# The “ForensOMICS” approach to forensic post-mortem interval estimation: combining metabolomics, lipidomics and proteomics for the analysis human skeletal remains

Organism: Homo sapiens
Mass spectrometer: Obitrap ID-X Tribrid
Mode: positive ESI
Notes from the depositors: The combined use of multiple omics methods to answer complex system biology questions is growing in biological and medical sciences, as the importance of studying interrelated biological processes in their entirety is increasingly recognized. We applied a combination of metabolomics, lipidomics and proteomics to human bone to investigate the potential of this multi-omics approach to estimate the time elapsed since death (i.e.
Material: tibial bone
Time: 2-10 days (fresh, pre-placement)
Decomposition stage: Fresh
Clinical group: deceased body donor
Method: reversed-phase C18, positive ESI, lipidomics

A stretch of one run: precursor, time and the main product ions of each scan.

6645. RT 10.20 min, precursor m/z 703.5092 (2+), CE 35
133.086:100 173.456:63 173.466:22 177.112:48 199.125:10 221.139:20 341.343:9 353.217:9 385.369:10 1168.844:9

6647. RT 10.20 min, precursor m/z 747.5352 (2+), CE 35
133.086:100 147.361:15 173.460:38 177.112:47 221.138:21 341.342:15 385.369:19 739.523:10 747.539:16 1256.907:11

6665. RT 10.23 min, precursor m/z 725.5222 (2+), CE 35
133.086:87 173.457:100 173.466:23 175.097:11 177.112:35 221.139:16 243.152:11 341.342:11 814.892:11 987.588:9

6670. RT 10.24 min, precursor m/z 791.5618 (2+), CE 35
133.086:100 173.460:96 177.112:52 221.139:31 353.219:12 385.368:12 783.044:10 960.608:11 987.587:12 1499.450:11

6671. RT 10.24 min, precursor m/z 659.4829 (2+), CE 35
117.091:13 133.086:100 173.461:75 177.112:50 199.125:13 221.139:33 243.152:10 283.176:10 309.191:11 353.218:10

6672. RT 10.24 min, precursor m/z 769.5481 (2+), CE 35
133.086:100 173.462:56 177.112:47 221.139:29 341.343:15 353.217:12 761.035:12 1168.842:12 1257.909:11 1301.939:11

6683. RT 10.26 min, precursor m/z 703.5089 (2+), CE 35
133.086:100 173.453:11 173.462:73 177.112:42 199.125:11 221.138:24 265.165:13 309.192:13 341.342:17 353.217:9

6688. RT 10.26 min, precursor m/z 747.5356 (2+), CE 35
133.086:100 134.089:10 173.459:47 177.112:52 199.126:11 221.139:29 341.342:11 353.218:10 385.369:12 960.593:10

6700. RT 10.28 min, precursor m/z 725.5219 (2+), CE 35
133.086:100 173.454:24 173.463:69 177.112:50 199.126:20 221.138:27 251.665:13 265.164:12 385.370:18 916.568:14

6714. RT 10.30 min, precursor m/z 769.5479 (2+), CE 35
133.086:100 173.454:33 173.463:63 177.112:60 221.138:31 265.165:10 341.342:15 769.548:16 960.595:11 1213.878:10

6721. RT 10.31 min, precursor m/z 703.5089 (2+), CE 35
133.086:100 173.454:28 173.464:55 177.112:38 199.125:14 221.138:26 385.370:11 872.546:11 1080.801:10 1169.851:11

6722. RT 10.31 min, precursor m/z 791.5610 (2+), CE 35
133.086:100 147.357:17 147.368:11 173.457:32 173.466:11 177.112:51 199.125:16 221.138:22 341.343:18 353.219:11

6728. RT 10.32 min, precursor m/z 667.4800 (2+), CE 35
133.086:100 147.357:13 173.455:14 173.465:13 177.112:38 199.125:11 221.139:24 265.165:11 313.310:13 357.338:16

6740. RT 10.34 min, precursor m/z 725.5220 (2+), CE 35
133.086:100 147.352:11 147.362:16 173.461:38 177.112:34 199.125:13 221.139:15 341.343:16 385.368:11 960.595:11

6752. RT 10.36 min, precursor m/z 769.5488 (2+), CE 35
133.086:65 161.117:11 173.457:100 177.112:57 221.138:31 341.341:13 775.559:10 916.563:10 985.416:10 1172.804:11

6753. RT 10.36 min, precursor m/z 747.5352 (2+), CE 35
133.086:98 173.458:100 177.112:40 221.138:22 265.164:12 341.341:16 353.219:13 385.368:11 739.524:13 1256.901:16

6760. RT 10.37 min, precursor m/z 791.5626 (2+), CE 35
133.086:100 173.457:60 173.466:14 177.112:55 199.125:10 221.139:29 341.342:16 385.369:10 493.390:10 783.551:12

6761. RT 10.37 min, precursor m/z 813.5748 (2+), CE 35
173.455:55 173.465:52 177.112:100 184.073:17 221.139:52 265.165:20 341.342:37 385.369:17 813.574:46 1389.994:16

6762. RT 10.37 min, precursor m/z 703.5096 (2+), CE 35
133.086:100 173.461:56 177.112:41 199.126:10 221.139:29 265.164:9 341.342:16 385.369:10 872.536:11 1124.828:9

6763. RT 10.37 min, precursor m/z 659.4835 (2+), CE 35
133.086:100 147.350:12 147.359:18 173.458:44 177.112:48 221.138:24 243.151:14 341.342:11 353.220:14 1080.785:11

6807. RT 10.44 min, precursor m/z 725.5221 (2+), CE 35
133.086:100 147.348:12 147.358:31 173.455:33 173.465:25 177.112:38 199.126:16 221.139:27 717.511:20 725.522:16

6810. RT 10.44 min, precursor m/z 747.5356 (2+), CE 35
133.086:100 173.456:79 173.465:30 177.112:50 221.138:23 309.191:13 341.343:14 353.217:12 739.522:15 747.536:10

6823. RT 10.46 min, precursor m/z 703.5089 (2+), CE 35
133.086:89 173.453:14 173.462:100 177.112:50 221.139:25 309.191:17 385.369:13 695.497:22 872.539:13 1124.815:11

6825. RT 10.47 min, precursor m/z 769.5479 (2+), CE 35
133.086:100 147.351:16 147.362:19 173.455:26 173.465:21 177.112:39 221.139:18 341.342:15 385.371:17 769.548:12

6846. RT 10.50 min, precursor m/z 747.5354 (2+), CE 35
133.086:100 173.462:47 177.112:59 199.126:15 221.139:29 341.342:14 353.219:11 385.369:15 739.525:12 747.541:14

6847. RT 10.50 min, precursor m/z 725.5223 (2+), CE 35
133.086:100 147.355:14 173.455:16 173.464:14 177.112:50 199.126:16 221.139:25 341.343:18 385.369:12 1168.854:13

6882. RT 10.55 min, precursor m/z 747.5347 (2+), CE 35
133.086:100 147.356:25 173.463:36 177.112:59 199.126:18 221.138:34 341.342:25 385.368:17 747.537:21 1004.616:17

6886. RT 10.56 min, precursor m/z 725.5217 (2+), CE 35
133.086:100 173.454:38 173.464:53 177.112:55 221.139:24 341.342:12 353.217:11 385.369:14 507.692:12 717.506:11

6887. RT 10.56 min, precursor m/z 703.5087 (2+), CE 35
133.086:92 173.461:100 177.112:39 221.139:18 341.343:11 385.370:10 694.992:9 960.593:12 1124.819:10 1169.856:13

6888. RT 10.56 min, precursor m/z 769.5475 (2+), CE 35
133.086:58 173.454:60 173.464:100 177.112:36 221.139:16 459.443:12 492.483:12 849.406:14 1120.106:16 1513.756:13

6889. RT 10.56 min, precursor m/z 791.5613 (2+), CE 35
133.086:100 147.341:14 147.352:23 147.361:28 147.372:13 173.458:71 177.112:41 221.137:12 791.564:21 1046.497:12

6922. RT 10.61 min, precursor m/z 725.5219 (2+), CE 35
131.070:9 133.086:100 173.458:72 177.112:60 221.139:33 341.342:19 353.219:9 385.370:13 397.244:9 717.011:9

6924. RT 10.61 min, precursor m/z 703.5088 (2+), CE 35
133.086:100 147.356:15 173.463:23 177.112:60 199.125:11 221.139:31 341.342:12 385.368:14 695.501:11 1124.823:10

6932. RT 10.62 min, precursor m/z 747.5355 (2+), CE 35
133.086:80 173.461:100 175.097:12 177.112:44 221.139:14 251.665:11 341.342:16 385.369:11 739.026:11 739.526:12

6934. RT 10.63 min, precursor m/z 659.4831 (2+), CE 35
133.086:100 173.453:15 173.462:75 177.112:42 199.125:12 221.139:17 243.153:12 341.343:13 642.487:13 872.545:11

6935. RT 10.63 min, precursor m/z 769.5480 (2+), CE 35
133.086:100 173.455:37 173.465:25 177.112:55 199.125:14 221.139:23 341.343:19 353.217:13 385.369:13 761.535:15

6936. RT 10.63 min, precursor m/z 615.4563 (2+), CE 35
117.091:14 133.086:100 147.347:14 147.357:28 147.367:14 173.456:32 173.465:22 177.112:50 221.139:33 598.461:15

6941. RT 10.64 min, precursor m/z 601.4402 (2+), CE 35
133.086:99 134.089:18 173.456:100 173.465:47 177.112:37 178.116:10 416.256:11 417.261:18 603.536:37 1026.583:10

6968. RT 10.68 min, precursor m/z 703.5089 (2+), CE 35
133.086:100 147.354:21 147.365:13 173.461:49 177.112:53 199.125:16 221.139:21 341.342:16 353.218:15 1004.630:12

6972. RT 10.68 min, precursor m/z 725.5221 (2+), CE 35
133.086:100 173.455:42 173.465:30 177.112:55 199.125:15 221.138:20 309.191:16 341.342:15 353.217:16 1257.915:15

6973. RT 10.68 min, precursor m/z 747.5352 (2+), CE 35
131.070:9 133.086:100 173.454:34 173.463:64 177.112:43 199.125:15 221.139:26 385.370:12 1002.500:9 1004.622:10

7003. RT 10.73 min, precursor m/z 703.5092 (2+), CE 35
133.086:100 173.454:21 173.464:33 177.112:50 199.125:13 221.139:27 243.151:11 265.165:10 341.341:14 385.369:13

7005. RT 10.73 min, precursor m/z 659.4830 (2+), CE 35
117.091:13 133.086:100 173.460:76 177.112:57 199.126:17 221.139:32 309.192:11 341.343:11 642.483:10 784.487:10

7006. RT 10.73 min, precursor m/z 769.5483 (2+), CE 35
133.086:100 173.457:71 175.097:12 177.112:55 221.139:29 341.342:20 385.369:15 769.547:24 1004.613:15 1257.904:13

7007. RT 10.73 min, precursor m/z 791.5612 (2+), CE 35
133.086:100 147.352:22 147.362:22 173.457:48 177.112:44 199.126:15 221.139:26 385.369:16 791.567:24 1301.940:12

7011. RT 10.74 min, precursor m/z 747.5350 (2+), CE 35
133.086:100 147.360:31 173.454:18 173.463:43 177.112:44 221.138:25 243.151:17 341.342:15 747.544:19 1124.829:23

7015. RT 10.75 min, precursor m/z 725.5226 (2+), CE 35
133.086:100 173.455:38 173.465:37 177.112:51 221.138:29 309.190:11 341.342:20 353.218:12 725.521:12 1124.819:11

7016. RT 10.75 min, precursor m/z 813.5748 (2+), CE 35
173.453:14 173.462:100 177.112:46 221.139:29 517.427:20 599.502:12 813.574:19 1004.620:11 1048.648:10 1301.929:12

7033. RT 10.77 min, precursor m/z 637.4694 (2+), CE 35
117.091:14 133.086:100 147.347:13 147.357:26 173.460:56 177.112:54 221.139:40 341.342:20 628.957:17 740.464:14

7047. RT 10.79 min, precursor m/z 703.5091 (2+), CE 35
133.086:100 147.356:15 173.453:19 173.463:53 177.112:61 199.126:15 221.139:43 309.191:16 341.343:17 1124.816:15

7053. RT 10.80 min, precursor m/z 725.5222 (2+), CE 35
133.086:100 173.461:77 177.112:52 221.139:24 309.192:11 341.343:11 425.365:12 426.368:18 452.383:23 578.523:20

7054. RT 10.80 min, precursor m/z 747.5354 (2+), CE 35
133.086:100 173.459:99 177.112:48 199.125:14 221.138:30 309.191:14 341.343:14 960.594:15 1212.874:13 1213.874:15

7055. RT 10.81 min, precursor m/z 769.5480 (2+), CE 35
133.086:100 147.350:14 147.360:27 147.370:15 173.457:49 177.112:45 221.138:25 341.342:21 761.540:12 1256.891:13

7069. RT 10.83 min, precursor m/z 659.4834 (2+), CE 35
117.091:15 133.086:100 173.459:79 177.112:51 199.125:14 221.139:33 243.152:15 341.342:15 1036.777:11 1080.796:13

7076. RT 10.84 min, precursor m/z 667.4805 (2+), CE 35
133.086:100 147.353:18 147.363:13 173.455:20 173.464:23 177.112:55 221.139:19 283.175:10 313.310:14 353.218:11

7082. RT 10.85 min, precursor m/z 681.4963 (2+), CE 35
133.086:100 147.354:25 147.363:13 173.457:48 173.466:11 177.112:53 221.139:24 353.217:15 385.370:12 664.459:29

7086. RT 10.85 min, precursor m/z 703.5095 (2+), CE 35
133.086:100 173.457:75 173.467:14 177.112:34 221.139:25 341.342:13 385.370:10 916.571:9 960.601:9 1169.862:8

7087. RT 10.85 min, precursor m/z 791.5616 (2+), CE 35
133.086:100 147.343:13 147.353:19 147.363:20 173.461:49 177.112:47 221.139:29 341.342:11 493.391:17 791.568:31

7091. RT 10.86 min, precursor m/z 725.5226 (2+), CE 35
133.086:100 173.460:75 177.112:41 199.126:13 221.139:28 265.165:9 309.191:11 341.343:11 385.370:11 1256.900:10

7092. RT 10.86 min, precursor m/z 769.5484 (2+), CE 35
133.086:100 173.456:73 173.465:37 177.112:50 221.139:31 341.342:18 353.218:11 385.368:12 960.588:11 1048.655:12

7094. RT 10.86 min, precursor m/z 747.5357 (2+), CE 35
133.086:100 147.355:26 147.365:13 173.455:25 173.464:28 177.112:49 221.139:27 309.192:14 739.524:13 747.535:20

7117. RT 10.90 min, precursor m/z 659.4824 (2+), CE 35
133.086:78 173.455:100 173.464:97 177.112:36 221.139:33 251.666:17 763.157:13 790.667:14 833.623:14 1196.646:16

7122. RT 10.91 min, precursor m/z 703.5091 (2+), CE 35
133.086:100 173.454:23 173.463:58 177.112:47 199.126:13 221.138:27 265.165:13 695.494:10 784.490:10 828.519:12

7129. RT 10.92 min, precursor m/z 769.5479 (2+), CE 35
133.086:100 147.352:27 147.363:25 173.459:69 175.096:14 177.112:46 221.139:41 341.342:20 769.544:15 1212.870:14

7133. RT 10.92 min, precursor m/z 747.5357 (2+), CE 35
133.086:100 173.461:42 177.112:48 199.126:8 221.139:20 341.342:14 385.370:7 739.518:7 1004.622:9 1124.822:8

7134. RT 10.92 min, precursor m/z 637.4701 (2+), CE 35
117.091:16 133.086:100 173.455:30 173.465:30 177.112:58 199.125:14 221.139:25 341.342:15 353.217:10 1080.798:12

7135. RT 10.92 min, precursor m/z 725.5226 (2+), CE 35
133.086:100 173.456:50 173.466:19 177.112:53 199.125:15 221.139:29 309.191:11 341.343:19 385.369:12 725.525:13

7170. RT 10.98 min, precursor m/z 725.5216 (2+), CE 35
133.086:100 173.458:79 177.112:41 199.126:14 221.139:28 229.652:11 341.342:15 385.368:10 725.520:16 1125.831:10

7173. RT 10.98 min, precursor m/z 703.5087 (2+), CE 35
133.086:100 147.358:17 173.458:38 177.112:46 199.126:12 221.139:25 341.342:15 385.368:11 695.494:10 1080.803:11

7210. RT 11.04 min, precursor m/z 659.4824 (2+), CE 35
117.091:13 133.086:100 147.354:18 147.356:17 147.365:13 173.457:41 177.112:54 221.138:20 341.343:18 872.544:15

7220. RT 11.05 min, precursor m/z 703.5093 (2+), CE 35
133.086:100 173.455:25 173.464:24 177.112:39 199.126:10 221.139:29 243.152:9 309.192:8 341.341:10 828.515:9

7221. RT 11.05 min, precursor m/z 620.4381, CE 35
89.060:39 121.065:11 133.086:36 177.112:18 233.190:13 277.216:17 428.454:12 512.056:12 603.411:39 620.442:100

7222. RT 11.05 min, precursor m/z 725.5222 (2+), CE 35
133.086:100 173.461:44 177.112:58 199.125:11 221.139:29 265.165:11 341.342:15 385.370:11 717.513:13 872.544:14

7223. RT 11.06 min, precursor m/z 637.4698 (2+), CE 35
117.091:12 133.086:100 147.351:11 173.461:32 177.112:41 199.126:14 221.139:26 265.165:12 341.342:12 494.302:10

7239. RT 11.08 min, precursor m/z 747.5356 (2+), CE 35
133.086:100 173.455:39 173.464:42 177.112:32 221.139:16 265.165:14 341.342:8 353.217:10 739.022:11 960.586:8

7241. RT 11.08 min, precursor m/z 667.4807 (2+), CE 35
133.086:100 147.357:15 155.099:10 173.454:16 173.464:24 177.112:54 199.126:11 221.138:27 313.311:13 357.337:13

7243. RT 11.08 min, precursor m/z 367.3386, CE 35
145.101:61 183.815:62 276.230:50 293.877:58 367.338:100

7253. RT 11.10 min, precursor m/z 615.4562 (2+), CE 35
133.086:100 173.457:59 177.112:63 199.126:17 221.139:28 243.152:11 265.164:11 341.343:15 598.463:10 828.518:10

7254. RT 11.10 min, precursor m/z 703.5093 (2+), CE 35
133.086:100 173.460:87 177.112:45 221.138:34 243.151:11 265.165:10 341.341:16 397.245:11 695.496:9 1048.642:11

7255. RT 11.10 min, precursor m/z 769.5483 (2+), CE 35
133.086:100 173.454:27 173.463:68 177.112:44 199.125:19 221.139:26 265.165:14 341.342:12 769.556:13 1169.859:11

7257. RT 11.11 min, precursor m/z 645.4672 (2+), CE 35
117.091:14 133.086:100 147.356:14 147.375:9 173.457:33 177.112:54 199.125:15 221.139:23 313.311:15 460.285:10

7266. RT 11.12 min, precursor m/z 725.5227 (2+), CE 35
133.086:100 173.456:38 173.465:16 177.112:43 199.125:16 221.139:25 265.165:12 309.191:9 341.342:20 725.521:14

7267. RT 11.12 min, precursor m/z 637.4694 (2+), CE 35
117.091:13 133.086:100 173.461:62 177.112:46 199.126:12 221.139:29 243.152:10 341.343:22 723.442:9 740.468:11

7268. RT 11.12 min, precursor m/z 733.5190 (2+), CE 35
131.070:11 133.086:100 147.356:27 147.366:14 173.462:44 177.112:52 221.138:24 313.311:17 855.516:10 916.570:11

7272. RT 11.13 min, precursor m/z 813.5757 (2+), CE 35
173.456:66 173.466:28 177.112:100 199.126:24 221.139:62 229.652:27 283.176:18 341.343:24 805.561:24 813.573:43

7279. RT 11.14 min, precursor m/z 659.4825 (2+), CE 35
117.091:17 133.086:100 173.456:74 173.465:36 177.112:57 221.139:42 243.152:14 341.342:13 828.519:17 872.539:15

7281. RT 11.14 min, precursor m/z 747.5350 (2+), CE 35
133.086:100 147.354:23 173.457:43 177.112:56 221.138:27 341.343:17 385.369:17 739.524:15 747.538:15 1212.877:18

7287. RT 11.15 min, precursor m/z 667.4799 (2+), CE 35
133.086:77 173.459:100 177.112:42 199.125:9 221.139:22 313.312:13 353.218:9 357.339:9 828.523:13 1008.742:9

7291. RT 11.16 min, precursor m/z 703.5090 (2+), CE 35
131.071:10 133.086:97 173.459:100 177.112:45 221.139:34 309.191:15 341.342:14 385.370:12 695.495:10 1037.780:11

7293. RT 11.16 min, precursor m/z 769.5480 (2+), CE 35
133.086:100 147.357:14 173.461:32 177.112:53 221.139:28 341.343:17 353.218:13 385.369:15 1213.877:10 1300.926:10

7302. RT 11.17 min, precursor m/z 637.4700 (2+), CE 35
117.091:9 133.086:100 173.454:25 173.463:45 177.112:35 199.126:12 221.139:12 341.343:13 353.218:8 828.512:7

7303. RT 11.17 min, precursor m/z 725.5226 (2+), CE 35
133.086:100 173.453:11 173.462:59 177.112:46 199.126:12 221.139:28 265.165:14 341.342:18 725.522:18 1169.857:12

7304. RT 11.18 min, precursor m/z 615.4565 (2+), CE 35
133.086:100 173.455:34 173.465:23 177.112:48 221.139:29 243.152:11 723.438:10 740.467:10 784.491:13 992.742:10

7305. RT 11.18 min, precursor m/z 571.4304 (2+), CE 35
133.086:100 173.459:96 177.112:45 199.125:11 221.139:30 243.152:11 341.344:13 372.233:13 679.413:11 696.440:18

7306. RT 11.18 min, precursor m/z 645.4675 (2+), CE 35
133.086:100 147.354:23 147.364:16 173.458:53 177.112:52 221.139:20 313.310:18 357.337:11 460.283:15 857.102:11

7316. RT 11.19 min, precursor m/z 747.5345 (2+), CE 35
133.086:100 173.458:98 177.112:31 199.125:10 221.138:33 265.165:11 341.342:11 353.219:15 747.539:13 1033.109:9

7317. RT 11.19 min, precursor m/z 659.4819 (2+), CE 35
117.091:17 133.086:100 173.455:52 173.465:35 177.112:42 221.138:28 341.342:15 651.470:11 828.514:11 1036.760:13

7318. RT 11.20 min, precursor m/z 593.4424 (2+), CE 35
117.091:13 133.086:76 173.456:100 173.466:33 177.112:36 221.139:26 341.342:10 385.369:14 679.409:11 1106.340:9

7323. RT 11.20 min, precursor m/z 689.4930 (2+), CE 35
133.086:100 173.455:58 173.465:40 177.112:46 199.125:17 221.138:33 313.311:17 357.336:13 680.979:15 1097.800:13

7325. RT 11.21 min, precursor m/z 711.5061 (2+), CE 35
133.086:100 173.458:82 177.112:55 199.126:13 221.139:22 313.310:15 357.337:16 539.813:10 872.546:12 1140.817:13
